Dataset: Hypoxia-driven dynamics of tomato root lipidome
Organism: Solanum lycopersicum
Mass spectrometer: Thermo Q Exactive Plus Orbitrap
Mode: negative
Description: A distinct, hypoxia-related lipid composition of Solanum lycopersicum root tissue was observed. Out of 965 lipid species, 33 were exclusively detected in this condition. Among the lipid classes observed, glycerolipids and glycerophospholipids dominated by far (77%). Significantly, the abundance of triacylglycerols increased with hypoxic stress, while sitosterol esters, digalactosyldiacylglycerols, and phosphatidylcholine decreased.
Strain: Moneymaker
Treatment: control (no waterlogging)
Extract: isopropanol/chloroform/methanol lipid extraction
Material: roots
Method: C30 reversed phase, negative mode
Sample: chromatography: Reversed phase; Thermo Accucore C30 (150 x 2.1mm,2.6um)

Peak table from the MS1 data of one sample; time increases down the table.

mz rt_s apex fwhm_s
112.9459 1039 1.9e5 8
210.9159 1039 1.1e5 75
115.8796 1039 9.2e4 10
219.1750 1039 5.7e4 18
116.9237 1040 6.3e4 22
100.9245 1042 3.5e5 43
112.9805 1042 2.0e5 29
160.9344 1042 1.3e5 71
115.9151 1042 1.0e5 31
115.9598 1042 9.5e4 48
535.4156 1042 8.1e4 11
158.8921 1042 8.0e4 21
159.0393 1042 7.7e4 74
112.9805 1043 2.4e5 43
134.9206 1043 1.5e5 96
112.9906 1045 5.3e4 67
259.9006 1046 2.0e5 61
844.6071 1046 1.2e5 11
158.9809 1046 8.8e4 19
260.8992 1046 6.6e4 30
144.9281 1046 5.8e4 63
501.3948 1046 5.2e4 6
200.8582 1048 4.8e5 66
201.8584 1048 1.4e5 29
256.9063 1048 9.9e4 61
158.9679 1048 9.5e4 30
827.5901 1048 8.8e4 11
410.8426 1048 6.5e4 63
198.8637 1048 6.4e4 24
116.8854 1048 5.1e4 30
763.5498 1050 6.3e4 10
854.6277 1051 1.1e5 11
331.8287 1051 8.8e4 69
214.9087 1051 6.1e4 72
409.8449 1051 5.6e4 47
144.9782 1051 5.3e4 72
332.8266 1053 1.8e5 79
112.9977 1053 9.3e4 47
332.8553 1053 6.2e4 71
144.9164 1053 6.2e4 43
178.9769 1053 5.5e4 19
117.9177 1055 4.3e5 132
213.9102 1055 1.9e5 77
336.8558 1055 1.6e5 66
112.9891 1055 1.6e5 13
335.8561 1055 8.3e4 51
330.8570 1055 8.3e4 74
338.8576 1055 6.3e4 67
314.7661 1055 5.7e4 42
199.8504 1056 1.6e5 66
100.9245 1058 3.7e5 51
944.6748 1059 1.6e5 10
798.5656 1059 7.2e4 10
324.7947 1059 6.7e4 67
794.5702 1059 5.1e4 10
742.6199 1059 5.1e4 6
756.5550 1061 3.2e5 11
112.9447 1061 2.0e5 24
334.8547 1061 1.1e5 55
100.9447 1061 7.2e4 63
204.8819 1061 6.7e4 35
471.3843 1061 5.2e4 10
115.9152 1063 9.7e4 69
113.0233 1066 2.8e5 6
322.7976 1066 1.0e5 64
744.5555 1067 1.3e5 8
239.0594 1067 9.1e4 13
158.9679 1069 8.9e4 32
165.0398 1069 5.8e4 11
827.5897 1072 2.1e5 8
206.8827 1075 9.6e4 72
115.9603 1075 9.2e4 34
196.8538 1075 5.7e4 74
284.8671 1075 5.3e4 53
112.9803 1077 2.0e5 47
832.6076 1079 4.5e5 13
886.6626 1079 1.5e5 11
158.8921 1079 9.3e4 27
257.9085 1079 8.9e4 69
991.6576 1080 8.5e4 10
112.9977 1082 8.7e4 29
654.5676 1082 8.6e4 11
722.5559 1082 6.5e4 11
180.8832 1082 5.8e4 58
756.5549 1083 1.7e5 10
815.5899 1083 6.6e4 10
113.0241 1085 1.1e5 8
146.9222 1087 3.2e5 77
251.8852 1087 7.9e4 77
749.4994 1087 7.9e4 13
319.8728 1087 5.6e4 14
158.8919 1087 5.5e4 6
159.0409 1087 5.2e4 18
183.8970 1088 1.1e5 59
158.9090 1088 8.9e4 34
491.7840 1088 6.5e4 13
241.8563 1088 5.7e4 6
144.8655 1088 5.7e4 84
173.8682 1088 5.1e4 63
342.8551 1090 4.2e5 76
